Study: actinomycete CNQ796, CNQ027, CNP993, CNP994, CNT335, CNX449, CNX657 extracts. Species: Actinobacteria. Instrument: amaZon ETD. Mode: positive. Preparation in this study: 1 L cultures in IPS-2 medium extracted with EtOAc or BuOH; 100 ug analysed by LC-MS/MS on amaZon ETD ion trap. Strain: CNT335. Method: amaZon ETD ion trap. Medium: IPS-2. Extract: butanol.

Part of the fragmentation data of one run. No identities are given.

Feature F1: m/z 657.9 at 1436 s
ProductMz	rel. int.
349.3	999
233.3	991
639.1	935
291.3	874
437.2	861
465.6	682
638.3	679
598.6	668
526.5	665
425.3	648
538.4	601
621.7	565
339.4	543
641.3	537
542.6	533
572.1	516
601.9	510
338.4	499
546.6	490
647.6	488
594.4	476
234.3	469
600.4	460
640.4	447
541.6	441
639.9	435
309.2	433
605.1	429
638.6	426
635.0	416
464.9	397
433.4	374
540.7	370
648.8	370
545.6	365
614.6	364

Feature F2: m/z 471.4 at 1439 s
ProductMz	rel. int.
435.3	999
453.3	507
299.3	399
436.3	305
435.5	175
454.3	96
300.3	89
453.5	66
299.6	59
452.7	39
300.5	27
437.3	26
360.4	24
455.3	23
436.5	21

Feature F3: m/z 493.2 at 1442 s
ProductMz	rel. int.
475.3	999
195.1	854
401.2	433
177.2	167
299.3	162
476.3	147
339.2	105
479.6	95
477.2	80
402.3	74
422.6	71
477.8	70
299.6	66
475.7	65
340.3	60
437.2	58
195.4	55
401.4	54
419.2	53
473.3	52
485.4	49
338.4	45
469.8	44
404.8	37
366.4	35
474.1	33
452.3	30
408.6	29
484.4	28
269.1	28
300.3	27
455.4	26
435.3	26
345.2	25
484.9	25
476.7	23

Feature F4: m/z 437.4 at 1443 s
ProductMz	rel. int.
303.2	999
357.4	465
299.3	353
421.4	280
300.3	199
419.0	180
297.7	168
358.4	158
304.2	142
413.4	134
419.5	134
401.7	119
414.3	116
393.3	92
407.2	84
378.4	82
391.5	79
323.4	78
420.5	70
349.2	69
414.9	69
431.5	68
400.7	66
383.4	66
300.6	65
395.3	61
302.3	57
403.2	56
357.8	55
338.3	55
427.8	54
303.4	53
418.0	53
371.0	52
366.4	52
398.9	50

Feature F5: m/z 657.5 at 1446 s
ProductMz	rel. int.
638.8	999
338.3	628
233.3	553
291.2	538
621.6	513
349.3	501
552.0	481
478.8	470
649.0	468
611.5	436
641.4	428
639.3	401
583.4	391
509.3	381
619.7	377
465.4	361
572.8	360
592.2	354
367.4	344
599.5	330
571.6	320
632.5	311
546.6	298
637.5	290
647.4	290
407.8	281
271.3	275
600.7	270
635.0	264
638.2	256
569.4	256
637.7	253
407.3	250
646.3	241
369.5	234
639.6	232

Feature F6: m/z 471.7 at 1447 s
ProductMz	rel. int.
435.3	999
453.3	562
299.3	348
436.3	230
454.3	101
435.5	93
300.3	79
453.5	72
437.2	52
299.5	45
436.5	25
462.8	21

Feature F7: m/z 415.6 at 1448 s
ProductMz	rel. int.
397.3	999
119.5	639
295.2	622
397.6	501
396.4	467
398.4	362
277.2	227
393.3	186
381.3	185
312.5	182
354.4	178
295.4	177
372.1	172
313.2	169
401.3	159
405.7	159
247.1	155
281.2	145
133.5	144
132.6	142
341.2	141
379.6	135
356.6	135
359.9	134
405.2	133
399.3	132
406.2	132
279.1	125
341.8	124
357.2	123
329.3	122
379.0	122
398.7	121
395.8	120
330.9	118
296.2	117

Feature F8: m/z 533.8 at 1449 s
ProductMz	rel. int.
522.8	999
519.2	251
523.1	217
517.1	116
523.4	85
515.2	82
487.4	75
517.5	73
485.6	68
514.2	66
338.3	64
490.8	63
525.8	58
359.1	57
501.2	54
458.6	53
442.3	47
499.7	42
515.5	42
475.5	41
498.7	41
496.7	39
380.4	38
443.2	38
516.2	38
190.4	38
521.7	38
472.1	38
416.3	38
365.6	37
357.4	37
465.9	35
469.8	34
440.5	34
349.1	34
420.8	33

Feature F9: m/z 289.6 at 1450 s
ProductMz	rel. int.
233.2	999
177.2	169
233.4	152
280.3	124
234.2	105
271.3	102
265.4	81
246.1	77
273.1	53
250.9	44
248.9	43
175.5	39
264.3	36
234.9	35
238.9	34
231.3	31
243.8	30
275.3	29
251.5	29
257.4	29
255.1	28
277.5	27
191.2	24
265.9	23
244.6	23
270.3	20

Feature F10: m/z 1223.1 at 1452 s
ProductMz	rel. int.
1223.0	999
1040.2	272
1223.2	253
878.1	94
716.1	28
1040.4	26
878.3	18
1041.1	18

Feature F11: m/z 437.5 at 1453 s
ProductMz	rel. int.
303.2	999
299.3	383
421.4	292
357.4	290
428.4	139
300.4	137
407.2	125
304.2	121
425.1	109
427.5	91
358.4	87
301.2	82
394.6	70
418.4	70
398.5	69
395.3	64
299.5	59
414.3	58
393.6	57
285.1	57
413.6	55
366.6	54
404.2	54
338.3	53
422.6	52
301.6	52
304.5	51
363.9	49
416.6	49
359.3	48
405.1	44
401.8	44
324.3	43
250.2	42
413.8	41
294.3	39

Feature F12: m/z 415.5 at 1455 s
ProductMz	rel. int.
397.3	999
119.5	460
295.1	381
312.4	318
396.4	246
342.4	209
398.1	207
296.3	202
397.6	199
356.4	185
187.2	172
279.2	144
275.2	143
354.4	140
277.1	135
399.3	135
335.2	133
391.6	130
259.2	129
133.4	128
379.5	121
371.4	119
408.8	107
396.7	105
398.4	103
344.4	99
326.4	96
347.1	91
394.8	90
313.2	90
281.1	89
366.3	89
352.3	84
380.3	83
369.0	80
359.1	76

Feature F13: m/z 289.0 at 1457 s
ProductMz	rel. int.
233.2	999
177.2	230
280.2	200
233.4	98
271.1	85
234.1	67
236.4	66
177.8	60
270.3	58
278.5	57
264.3	53
269.4	47
273.3	47
253.2	46
239.8	43
238.4	41
195.8	38
266.0	36
281.2	36
259.6	35
224.8	31
258.0	29
205.9	27
260.1	25
280.6	24
191.3	23
237.2	23
121.3	23
123.3	23
251.0	21
216.1	20
247.0	20

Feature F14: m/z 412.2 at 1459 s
ProductMz	rel. int.
395.4	999
393.3	473
401.3	386
387.9	323
391.6	269
301.2	250
394.4	233
338.4	213
392.2	206
378.4	205
377.2	205
396.4	174
201.3	169
366.3	169
372.7	166
367.1	164
402.8	164
356.0	158
333.3	156
368.3	150
382.2	149
362.9	145
323.1	145
342.9	143
388.8	142
247.3	142
379.3	141
354.4	141
347.3	133
339.4	133
292.1	132
342.4	129
351.8	129
341.4	124
225.2	121
300.2	118

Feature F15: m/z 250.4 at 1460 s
ProductMz	rel. int.
146.5	999
233.2	762
209.2	722
139.4	660
227.1	500
213.0	495
235.2	467
232.4	437
243.3	427
137.5	421
240.9	319
193.4	268
123.4	258
161.1	251
177.3	232
151.4	222
220.9	212
147.4	208
133.4	205
134.6	203
231.3	189
241.4	184
179.5	141
241.9	132
141.5	129
117.6	125
229.8	122
165.3	113
188.1	106
208.2	91
191.0	91
234.2	88
211.1	67
203.1	60
196.2	24
228.0	22

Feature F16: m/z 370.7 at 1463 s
ProductMz	rel. int.
268.3	999
363.0	312
355.3	259
352.6	210
351.2	205
352.1	202
353.3	189
346.6	170
356.1	162
347.9	158
268.6	156
341.5	155
269.4	153
354.3	147
324.1	133
361.8	129
343.7	126
279.4	124
349.6	111
336.1	111
313.0	109
309.3	101
361.3	100
338.4	99
254.9	94
360.8	92
362.3	90
312.3	88
339.1	86
357.4	80
308.2	79
310.3	77
327.1	77
310.8	73
349.1	72
334.3	72

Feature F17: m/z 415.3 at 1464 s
ProductMz	rel. int.
395.4	999
397.3	787
398.3	656
295.2	583
119.6	472
354.3	388
396.5	349
277.1	264
281.2	253
397.5	220
406.1	216
303.1	212
279.2	202
259.3	199
301.2	190
413.5	190
130.1	180
316.1	174
324.3	165
302.3	163
407.4	162
370.3	156
312.3	156
313.4	151
384.5	143
344.1	142
326.3	137
235.2	137
356.4	135
369.1	133
357.2	131
379.3	130
247.2	123
329.2	114
342.3	114
399.4	109

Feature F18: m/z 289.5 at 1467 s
ProductMz	rel. int.
233.2	999
233.5	193
177.2	120
234.2	101
280.2	97
271.2	96
269.3	48
250.0	48
213.4	48
270.1	44
279.3	37
238.3	31
253.0	30
276.9	28
264.9	28
227.4	27
250.8	25
232.1	25
177.4	23
272.1	23
174.1	22
251.3	21
272.8	20

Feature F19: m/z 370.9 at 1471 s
ProductMz	rel. int.
268.3	999
355.0	609
352.3	603
312.2	547
353.4	314
365.1	290
334.2	271
319.4	218
327.2	211
352.8	207
354.2	207
313.2	200
324.4	197
344.8	187
268.6	185
310.4	185
269.4	180
331.8	180
309.0	171
357.1	169
351.3	168
340.8	153
288.1	143
257.0	143
361.2	134
325.9	130
354.5	126
320.3	123
338.4	112
349.1	112
211.4	110
258.9	109
345.4	101
282.8	101
335.8	100
343.8	100

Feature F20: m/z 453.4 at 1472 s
ProductMz	rel. int.
435.3	999
436.3	255
435.5	128
299.3	108
434.4	39
313.3	34
436.5	34
437.3	32
300.3	26

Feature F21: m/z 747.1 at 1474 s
ProductMz	rel. int.
547.8	999
554.8	866
548.3	762
737.9	709
737.5	667
677.5	491
661.5	464
555.3	388
728.5	381
729.6	335
736.4	334
537.6	312
678.6	298
711.5	287
675.5	280
548.8	260
487.1	245
738.7	226
647.5	214
540.9	200
593.3	199
679.6	195
715.4	190
680.4	179
727.7	178
729.0	177
681.7	169
585.5	169
512.4	164
585.8	162
384.5	160
589.4	159
664.9	159
509.4	157
634.5	156
673.8	155

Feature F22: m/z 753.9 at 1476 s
ProductMz	rel. int.
554.8	999
555.4	583
736.0	559
745.0	466
588.9	452
746.0	389
735.6	326
398.4	290
737.6	239
601.3	230
675.4	215
736.5	207
676.6	202
737.0	190
683.0	182
599.4	175
716.9	175
634.1	155
745.5	154
512.3	152
380.3	141
686.4	140
540.2	135
520.3	128
627.2	127
725.9	127
399.3	125
437.3	121
538.5	121
696.4	119
720.4	119
556.8	116
699.5	115
687.6	113
453.0	112
719.6	106

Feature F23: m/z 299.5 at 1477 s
ProductMz	rel. int.
282.4	999
277.9	929
280.2	880
283.4	688
281.3	673
148.9	633
265.8	622
243.3	611
263.1	576
283.0	561
228.1	559
299.2	485
258.2	443
109.5	412
255.3	399
239.3	382
205.1	363
291.2	361
187.3	335
145.5	324
276.0	302
258.9	299
225.0	290
121.4	289
240.3	273
275.0	261
188.3	246
114.5	241
136.5	240
266.2	238
223.4	232
257.2	226
120.5	224
284.1	223
125.7	215
261.3	209

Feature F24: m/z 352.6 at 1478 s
ProductMz	rel. int.
329.4	999
330.4	269
329.6	77
331.5	55
309.4	53
259.3	39
333.3	37
145.3	36
335.3	32
317.2	32
311.8	29
344.3	28
316.3	26
292.9	25
301.5	23
334.2	23
331.9	22
274.2	22
273.4	22
330.6	21
345.3	20
299.3	20

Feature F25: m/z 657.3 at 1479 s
ProductMz	rel. int.
638.5	999
637.5	678
437.4	575
621.5	559
601.4	551
515.2	529
542.5	503
233.1	498
642.3	497
539.4	489
338.4	484
602.0	448
622.6	421
632.3	420
618.6	409
568.7	407
639.4	402
597.4	401
377.4	397
477.9	394
603.4	367
517.6	366
291.2	362
627.2	361
593.3	347
655.3	341
614.6	337
647.4	335
484.1	331
553.2	324
438.7	314
435.4	313
504.3	298
640.4	297
501.6	296
366.7	295

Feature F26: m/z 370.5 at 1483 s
ProductMz	rel. int.
268.4	999
352.4	536
355.0	431
312.2	289
353.7	254
353.3	241
335.2	224
334.2	211
361.8	198
360.2	185
333.0	181
351.3	181
354.3	175
262.3	164
362.3	159
259.5	134
327.2	121
310.5	120
269.3	115
273.3	111
356.2	110
268.6	107
342.6	97
370.4	93
330.9	92
313.1	91
347.5	91
346.6	88
272.3	87
318.2	85
270.3	84
325.2	82
282.3	80
352.6	78
257.1	75
190.9	75

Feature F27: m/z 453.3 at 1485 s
ProductMz	rel. int.
435.3	999
436.3	275
435.5	174
299.3	102
437.2	55
436.5	45
313.4	33
434.3	22

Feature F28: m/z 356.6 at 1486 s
ProductMz	rel. int.
332.4	999
289.2	859
346.8	823
308.5	737
235.4	590
234.8	580
339.3	572
178.5	570
255.3	563
275.9	555
338.2	553
313.3	535
324.4	535
337.4	486
340.6	482
338.6	456
269.1	454
340.0	438
335.2	397
327.4	382
285.0	323
352.5	321
277.3	297
309.1	297
207.3	295
326.6	288
295.1	269
310.2	268
259.2	267
346.0	265
256.2	250
347.8	245
265.2	244
293.3	231
332.8	215
300.0	190

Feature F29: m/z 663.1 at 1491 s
ProductMz	rel. int.
551.4	999
607.4	882
437.2	587
523.5	520
552.4	391
608.4	380
495.3	350
653.9	301
339.3	274
654.3	191
496.4	164
647.2	157
337.3	156
475.3	143
643.3	135
653.4	127
459.3	114
647.6	114
645.2	112
495.5	108
338.4	102
551.6	100
548.5	98
644.7	96
521.6	96
585.8	93
342.2	89
627.3	86
607.7	84
639.4	84
646.5	84
616.0	81
339.6	80
618.3	67
617.4	65
609.4	63

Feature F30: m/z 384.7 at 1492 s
ProductMz	rel. int.
366.6	999
349.0	773
339.4	587
163.4	466
313.2	413
356.6	410
296.6	378
282.4	370
207.4	370
293.2	364
352.4	347
368.3	337
289.4	328
149.3	320
325.6	316
365.3	304
376.5	299
328.5	298
374.0	292
353.3	291
283.1	270
367.2	266
231.4	248
126.4	215
360.6	191
125.5	186
367.7	180
346.9	176
240.0	172
305.4	169
262.0	164
369.4	156
236.0	139
327.0	139
378.9	125
253.2	114

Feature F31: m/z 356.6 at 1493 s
ProductMz	rel. int.
289.2	999
337.1	932
346.7	905
332.3	828
234.8	605
338.6	546
339.6	512
235.4	496
285.1	459
338.2	443
325.4	425
339.2	421
335.1	418
318.0	416
276.2	339
324.5	320
269.0	273
341.1	256
293.4	246
345.6	234
347.3	234
344.3	233
294.6	229
315.1	220
311.3	216
283.1	212
241.3	195
270.4	192
327.0	183
306.9	174
333.9	171
267.1	166
313.6	166
340.1	162
300.6	157
263.3	156

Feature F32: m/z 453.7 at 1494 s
ProductMz	rel. int.
435.3	999
436.3	269
435.5	152
299.3	93
437.3	47
313.4	36
436.5	35
434.3	29

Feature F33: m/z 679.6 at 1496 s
ProductMz	rel. int.
537.6	999
679.5	760
538.6	372
677.5	196
523.6	191
661.5	190
660.5	183
506.6	175
621.4	122
563.3	122
631.5	118
537.8	109
539.7	106
661.0	105
641.4	97
366.4	95
642.7	93
669.8	89
619.5	86
511.6	84
603.4	81
623.4	80
659.4	77
413.3	74
604.5	74
522.3	70
545.4	67
561.5	66
503.2	66
507.5	63
645.7	63
591.6	60
569.8	58
292.0	56
625.1	56
658.6	53

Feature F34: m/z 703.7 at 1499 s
ProductMz	rel. int.
437.2	999
438.2	334
605.5	291
612.2	282
692.7	258
659.7	224
684.6	213
503.4	206
701.5	199
660.5	199
658.2	198
693.0	191
669.6	186
563.5	158
350.1	157
366.5	156
611.2	144
683.7	141
640.7	132
549.5	131
681.5	131
627.9	130
606.5	129
685.4	126
650.4	120
634.3	117
695.5	117
502.9	108
434.8	107
665.9	106
619.4	104
637.1	103
531.3	98
691.4	98
684.8	96
688.5	96

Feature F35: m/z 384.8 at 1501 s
ProductMz	rel. int.
135.5	999
296.7	931
366.3	919
339.4	858
350.3	800
367.1	727
348.5	673
377.8	597
302.9	437
382.3	429
229.4	407
365.4	392
233.3	392
370.3	374
295.1	361
136.4	356
331.0	338
191.6	331
163.3	313
139.5	289
368.4	283
376.3	265
324.5	264
118.9	260
298.5	237
182.3	231
255.0	223
344.9	221
351.4	219
135.8	214
153.7	213
256.1	211
242.1	207
359.5	205
256.9	200
119.7	195

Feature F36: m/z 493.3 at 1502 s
ProductMz	rel. int.
195.1	999
475.3	914
401.3	591
476.3	381
299.4	239
422.5	176
475.6	160
339.3	148
479.5	133
477.3	127
195.4	120
177.2	111
366.3	106
401.5	102
402.2	97
437.2	70
471.8	63
196.3	61
299.6	47
482.6	47
338.4	43
473.4	40
419.2	39
480.9	38
417.4	37
478.6	37
435.3	35
477.6	34
463.3	32
473.8	31
446.4	31
469.9	31
453.6	29
414.2	28
269.1	27
472.2	26

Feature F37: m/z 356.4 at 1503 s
ProductMz	rel. int.
338.3	999
289.2	957
313.8	695
285.9	675
324.4	604
337.2	591
339.2	579
346.6	546
347.4	546
341.1	532
309.3	517
332.3	410
310.1	387
327.1	366
311.1	339
234.8	320
313.3	304
283.4	272
333.5	265
162.6	260
331.2	253
345.8	245
346.9	236
335.9	235
287.1	220
257.1	217
275.2	206
354.6	186
191.3	177
296.5	169
301.0	166
348.8	165
135.5	161
319.3	161
282.8	159
199.2	153

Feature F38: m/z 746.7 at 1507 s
ProductMz	rel. int.
547.8	999
728.5	481
537.6	408
555.3	387
728.9	384
737.5	345
554.8	310
588.8	299
555.8	263
729.8	243
738.1	228
636.2	211
675.4	204
735.7	188
661.6	188
676.6	179
713.5	177
736.9	163
679.4	162
603.7	158
580.8	158
738.5	156
398.3	148
677.4	135
548.3	128
649.1	122
727.4	119
714.4	116
732.7	109
515.3	105
545.9	103
708.6	102
663.6	101
589.9	100
509.2	99
687.6	96

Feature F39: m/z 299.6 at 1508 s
ProductMz	rel. int.
282.3	999
263.3	782
243.4	781
283.0	490
285.9	486
244.3	455
299.2	424
281.2	395
281.5	394
290.7	374
290.5	362
280.2	314
276.8	289
151.4	277
202.3	256
219.1	248
262.3	236
243.7	217
120.6	216
285.4	208
269.1	206
124.2	204
109.6	204
136.1	188
287.8	182
136.6	181
259.0	178
267.0	172
260.0	162
149.1	156
139.4	148
207.3	143
257.1	137
123.5	136
241.4	132
284.1	129

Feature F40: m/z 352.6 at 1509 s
ProductMz	rel. int.
329.3	999
330.3	233
335.3	120
333.3	79
331.4	60
330.6	55
317.0	55
329.6	53
338.3	41
334.3	40
320.7	34
335.7	28
318.3	23
341.8	22
325.4	21
